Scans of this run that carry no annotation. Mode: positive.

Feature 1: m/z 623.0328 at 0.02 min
623.0297,1.000 540.0067,0.926 477.9889,0.364 558.0182,0.354 393.9677,0.262 455.9879,0.190 475.9948,0.187 541.0126,0.132 415.9696,0.125 413.9771,0.123 331.9526,0.105 457.9846,0.086 351.9572,0.075 289.9417,0.065 353.9526,0.057 269.9379,0.049 291.9400,0.047 373.9559,0.045 395.9653,0.045 125.9884,0.043 478.9883,0.039 416.9637,0.038 287.9472,0.035 352.9431,0.035 559.0153,0.035 245.9330,0.034 204.9696,0.034 248.9754,0.034

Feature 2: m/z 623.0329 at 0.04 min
623.0334,1.000 540.0063,0.999 477.9904,0.456 558.0172,0.337 475.9952,0.246 393.9687,0.237 455.9869,0.185 413.9754,0.140 415.9694,0.125 331.9536,0.114 541.0120,0.104 351.9587,0.087 289.9422,0.066 478.9799,0.062 269.9409,0.059 287.9458,0.053 333.9493,0.052 457.9713,0.049 395.9632,0.047 125.9861,0.046 290.9244,0.045 353.9558,0.043 559.0225,0.041 349.9637,0.038 245.9348,0.037 309.9518,0.036 291.9381,0.036 352.9388,0.036

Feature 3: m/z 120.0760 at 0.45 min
103.0478,1.000 104.0531,0.119 102.0401,0.109 118.0612,0.035

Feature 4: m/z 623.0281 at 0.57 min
540.0043,1.000 623.0327,0.865 477.9877,0.451 558.0154,0.346 475.9948,0.246 393.9670,0.215 455.9889,0.173 415.9714,0.159 413.9768,0.144 331.9498,0.132 541.0123,0.124 457.9883,0.097 351.9575,0.092 373.9618,0.062 289.9440,0.059 353.9477,0.056 349.9609,0.054 204.9745,0.052 333.9423,0.048 125.9878,0.047 290.9202,0.047 287.9395,0.045 478.9940,0.044 559.0246,0.043 395.9712,0.043 274.9272,0.041 269.9360,0.040 352.9393,0.040

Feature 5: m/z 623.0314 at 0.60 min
623.0309,1.000 540.0004,0.860 477.9901,0.347 558.0154,0.338 455.9881,0.251 475.9904,0.232 393.9726,0.200 331.9532,0.143 413.9677,0.131 415.9712,0.127 541.0059,0.106 351.9599,0.089 373.9659,0.059 311.9538,0.057 457.9791,0.053 289.9474,0.053 291.9387,0.050 353.9520,0.049 269.9308,0.048 354.9376,0.048 290.9273,0.045 478.9998,0.041 287.9465,0.040 329.9578,0.040 333.9462,0.039 349.9645,0.039 332.9360,0.038 395.9631,0.038

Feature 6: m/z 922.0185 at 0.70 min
922.0177,1.000 210.0512,0.107 565.9759,0.079 263.0406,0.068 227.1241,0.067 365.9883,0.056 451.0793,0.056 746.4204,0.056 401.1424,0.055 244.0276,0.055 152.0178,0.054 221.0031,0.054 301.1385,0.054

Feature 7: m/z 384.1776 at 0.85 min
184.0711,1.000 252.0702,0.222 104.1026,0.158 183.0674,0.111 120.0779,0.104 384.1747,0.084 220.1129,0.083 206.0652,0.080 168.0674,0.066 129.0463,0.063 185.0699,0.062 201.1088,0.062 339.1529,0.062 120.9659,0.061 183.0309,0.059 259.1340,0.059 124.0266,0.057 104.0718,0.052 234.0606,0.052 136.0545,0.051 162.0482,0.051 189.0487,0.051 204.0875,0.050 237.0860,0.050 304.1273,0.050 109.0496,0.049 140.0710,0.048 253.0692,0.048

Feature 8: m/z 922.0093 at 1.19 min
922.0140,1.000 147.1116,0.107 130.0853,0.043 168.0739,0.043 175.1102,0.042 472.5748,0.042 169.0929,0.041 480.1169,0.039 147.0896,0.034 368.0894,0.034

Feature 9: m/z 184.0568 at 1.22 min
138.0514,1.000 139.0574,0.121 110.0524,0.107 111.0623,0.074 95.0355,0.064 166.0495,0.053 136.0625,0.052 107.0394,0.046 137.9794,0.042

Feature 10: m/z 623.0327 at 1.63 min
540.0076,1.000 623.0328,0.894 477.9899,0.462 558.0177,0.373 475.9935,0.248 455.9904,0.246 393.9689,0.244 413.9772,0.178 415.9703,0.155 541.0129,0.123 331.9565,0.120 351.9594,0.117 289.9423,0.095 457.9840,0.070 329.9591,0.066 395.9652,0.064 287.9456,0.062 291.9381,0.061 353.9521,0.060 333.9505,0.057 269.9316,0.052 478.9901,0.048 290.9212,0.046 416.9626,0.045 559.0186,0.044 292.9260,0.036 311.9540,0.036 248.9748,0.035

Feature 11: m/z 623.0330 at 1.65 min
540.0065,1.000 623.0321,0.917 477.9895,0.445 558.0182,0.372 393.9693,0.272 475.9928,0.252 455.9875,0.211 415.9697,0.157 413.9762,0.148 331.9536,0.142 541.0128,0.115 351.9574,0.088 457.9834,0.086 353.9562,0.068 289.9396,0.065 333.9495,0.065 478.9798,0.061 269.9352,0.061 290.9261,0.061 559.0150,0.058 291.9398,0.054 411.9853,0.053 416.9605,0.049 125.9846,0.047 373.9596,0.043 329.9535,0.041 391.9718,0.041 395.9671,0.039

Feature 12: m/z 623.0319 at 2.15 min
540.0057,1.000 623.0315,0.832 477.9895,0.353 558.0157,0.315 393.9706,0.246 475.9947,0.223 455.9843,0.208 413.9747,0.164 415.9690,0.157 331.9522,0.126 541.0130,0.120 351.9597,0.089 457.9820,0.076 290.9257,0.061 289.9450,0.061 287.9467,0.057 352.9462,0.055 559.0212,0.052 125.9868,0.050 291.9382,0.050 329.9611,0.049 333.9509,0.046 478.9880,0.045 353.9603,0.044 373.9621,0.042 309.9552,0.041 391.9779,0.038 414.9676,0.038

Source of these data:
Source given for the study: animalia
Mass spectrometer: maXis
Preparation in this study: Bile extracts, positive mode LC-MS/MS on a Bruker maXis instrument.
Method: positive mode LC-MS/MS, maXis
Material: bile
Dataset: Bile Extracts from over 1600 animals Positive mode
